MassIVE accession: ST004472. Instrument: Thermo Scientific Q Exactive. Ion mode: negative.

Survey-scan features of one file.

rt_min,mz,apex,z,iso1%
9.50,575.142,1.8e5,-,-
9.50,306.048,1.5e5,-,-
9.50,333.043,1.0e5,-,-
9.51,199.969,6.4e5,-,-
9.51,187.097,2.0e5,-,-
9.51,112.040,1.4e5,-,-
9.51,259.073,1.3e5,-,-
9.52,127.076,3.4e5,-,-
9.53,171.066,1.6e5,-,-
9.53,131.043,2.3e5,-,-
9.53,87.009,1.9e5,-,-
9.53,113.060,1.1e5,-,-
9.53,152.035,1.0e5,-,-
9.54,99.926,1.8e5,-,-
9.54,95.980,1.0e5,-,-
9.54,357.109,3.8e5,-,-
9.54,132.900,2.4e5,-,-
9.54,295.050,2.3e5,-,-
9.54,395.002,1.2e5,-,-
9.55,85.999,4.5e5,-,-
9.55,92.928,2.8e5,-,-
9.55,76.970,2.0e5,-,-
9.56,135.894,6.7e5,-,-
9.56,117.928,1.7e5,-,-
9.57,261.182,6.4e5,-,-
9.57,74.024,1.3e5,-,-
9.57,197.808,4.9e5,-,-
9.57,101.061,4.2e5,-,-
9.57,115.076,4.2e5,-,-
9.57,242.078,3.9e5,-,-
9.57,195.810,3.6e5,-,-
9.57,155.865,2.5e5,-,-
9.57,194.905,2.2e5,-,-
9.57,160.842,2.1e5,-,-
9.57,199.805,2.1e5,-,-
9.57,86.025,1.3e5,-,-
9.58,294.179,2.4e5,-,-
9.58,156.001,1.5e5,-,-
9.59,156.998,1.1e5,-,-
9.59,115.040,3.9e5,1,11
9.61,166.064,1.4e5,-,-
9.61,221.154,1.1e5,-,-
9.61,136.991,1.0e5,-,-
9.61,132.094,5.1e5,-,-
9.61,106.041,2.3e5,-,-
9.62,76.970,1.8e5,-,-
9.62,283.164,8.4e5,1,12
9.62,221.990,5.7e5,-,-
9.62,73.029,5.5e5,-,-
9.62,188.046,5.2e5,-,-
9.62,208.934,2.7e5,-,-
9.62,129.092,2.2e5,-,-
9.62,190.043,1.5e5,-,-
9.62,227.201,1.3e5,-,-
9.63,119.947,4.8e5,-,-
9.63,115.040,4.2e5,-,-
9.63,94.925,3.1e5,-,-
9.63,236.105,1.2e5,-,-
9.63,343.054,5.5e5,1,15
9.63,173.056,2.9e5,-,-
9.64,250.111,1.8e5,-,-
9.64,228.064,1.6e5,-,-
9.64,96.960,1.4e5,-,-
9.65,143.107,4.8e5,-,-
9.65,85.999,4.3e5,-,-
9.65,171.139,3.1e5,-,-
9.65,76.970,1.9e5,-,-
9.65,170.079,1.5e5,-,-
9.65,157.087,1.2e5,-,-
9.65,98.967,1.0e5,-,-
9.67,268.122,3.8e5,-,-
9.67,94.925,3.6e5,-,-
9.67,131.139,2.4e5,-,-
9.69,119.947,5.1e5,-,-
9.69,175.001,1.9e5,-,-
9.71,116.972,2.5e5,-,-
9.71,199.170,2.3e5,-,-
9.72,129.056,3.2e5,-,-
9.72,235.072,1.2e5,-,-
9.73,119.947,5.0e5,-,-
9.73,76.970,1.8e5,-,-
9.74,74.024,1.0e5,-,-
9.75,85.999,5.0e5,-,-
9.75,115.040,3.6e5,-,-
9.76,119.947,5.6e5,-,-
9.76,210.931,1.2e5,-,-
9.76,106.041,1.2e5,-,-
9.77,130.051,1.3e5,-,-
9.78,184.927,5.0e5,-,-
9.78,83.025,3.8e5,-,-
9.78,155.911,2.2e5,-,-
9.78,225.026,2.2e5,-,-
9.78,223.028,2.1e5,-,-
9.78,157.908,1.5e5,-,-
9.79,187.097,1.9e5,1,8
9.80,92.928,6.6e5,-,-
9.80,211.946,4.4e5,-,-
9.80,156.018,1.3e5,-,-
9.80,329.152,1.8e5,1,25
9.80,130.995,1.2e5,-,-
9.81,199.805,6.6e5,-,-
9.81,173.004,4.9e5,-,-
9.81,94.925,4.7e5,-,-
9.81,155.865,2.7e5,-,-
9.81,121.944,1.9e5,-,-
9.81,205.050,1.8e5,-,-
9.81,128.999,1.7e5,-,-
9.81,183.930,1.4e5,-,-
9.81,201.802,1.4e5,-,-
9.81,250.047,1.3e5,-,-
9.81,97.965,1.2e5,-,-
9.81,250.981,1.0e5,-,-
9.81,160.842,8.3e5,-,-
9.81,162.839,7.2e5,-,-
9.81,153.868,4.0e5,-,-
9.81,257.819,2.8e5,-,-
9.81,255.822,2.7e5,-,-
9.81,164.836,2.6e5,-,-
9.81,96.970,2.4e5,-,-
9.82,116.928,3.5e5,-,-
9.83,115.040,4.1e5,-,-
9.83,124.984,1.8e5,-,-
9.83,350.109,1.5e5,-,-
9.87,83.025,3.6e5,-,-
9.87,87.045,2.9e5,-,-
9.88,135.030,2.2e5,-,-
9.88,131.139,1.3e5,-,-
9.88,101.061,3.9e5,-,-
9.89,116.928,2.9e5,-,-
9.92,101.061,4.3e5,-,-
9.93,119.947,5.6e5,-,-
9.93,116.972,2.1e5,-,-
9.93,232.068,1.2e5,-,-
9.94,106.041,1.1e5,-,-
9.95,101.061,4.0e5,-,-
9.96,76.970,1.4e5,-,-
10.00,115.076,3.9e5,-,-
10.01,183.963,1.6e5,-,-
10.01,181.966,4.1e5,-,-
10.01,101.061,4.0e5,-,-
10.01,115.040,4.0e5,-,-
10.01,328.962,1.3e5,-,-
10.02,83.025,3.9e5,-,-
10.03,282.084,3.2e5,-,-
10.05,235.953,1.8e5,-,-
10.06,418.000,2.0e5,-,-
10.06,286.978,1.3e5,-,-
10.07,162.839,8.0e5,-,-
10.07,197.808,7.1e5,-,-
10.07,160.842,6.9e5,-,-
10.07,195.810,6.0e5,-,-
10.07,199.805,4.3e5,-,-
10.07,164.836,2.5e5,-,-
10.07,257.819,1.2e5,-,-
10.07,255.822,1.0e5,-,-
10.08,101.061,3.8e5,-,-
10.08,87.009,1.7e5,-,-
10.09,123.962,4.9e5,-,-
10.10,105.989,4.2e5,-,-
10.11,124.051,5.7e5,-,-
10.11,187.003,2.1e5,-,-
10.11,197.808,1.6e5,-,-
10.11,195.810,1.4e5,-,-
10.11,164.836,1.3e5,-,-
10.12,499.051,2.4e5,-,-
10.12,521.032,1.9e5,-,-
10.12,256.059,1.2e5,-,-
10.12,543.015,1.2e5,-,-
10.14,131.042,1.5e5,-,-
10.14,115.076,4.0e5,1,9
10.15,157.123,5.5e5,-,-
10.15,105.989,4.9e5,-,-
10.15,83.025,4.3e5,-,-
10.15,277.083,1.6e5,-,-
10.15,128.072,2.2e5,-,-
10.15,251.017,1.4e5,-,-
10.16,125.007,3.7e5,-,-
10.16,272.999,1.2e5,-,-
10.18,101.061,4.3e5,-,-
10.18,356.171,1.5e5,-,-
10.20,124.051,5.9e5,-,-
10.21,123.962,5.6e5,-,-
10.21,125.004,1.7e5,-,-
10.22,247.166,1.9e5,1,16
10.22,106.981,1.3e5,-,-
10.23,101.061,3.7e5,-,-
10.23,83.025,3.9e5,-,-
10.25,124.052,5.3e5,-,-
10.31,283.078,2.4e5,-,-
10.35,281.248,3.5e5,1,16
10.35,279.233,2.9e5,-,-
10.36,123.962,4.6e5,-,-
10.39,150.039,3.2e5,-,-
10.40,124.051,4.5e5,-,-
10.41,130.039,7.3e5,-,-
10.41,101.061,3.9e5,-,-
10.43,230.046,1.4e5,-,-
10.45,130.040,6.1e5,-,-
10.45,123.963,4.0e5,-,-
10.47,124.051,3.9e5,-,-
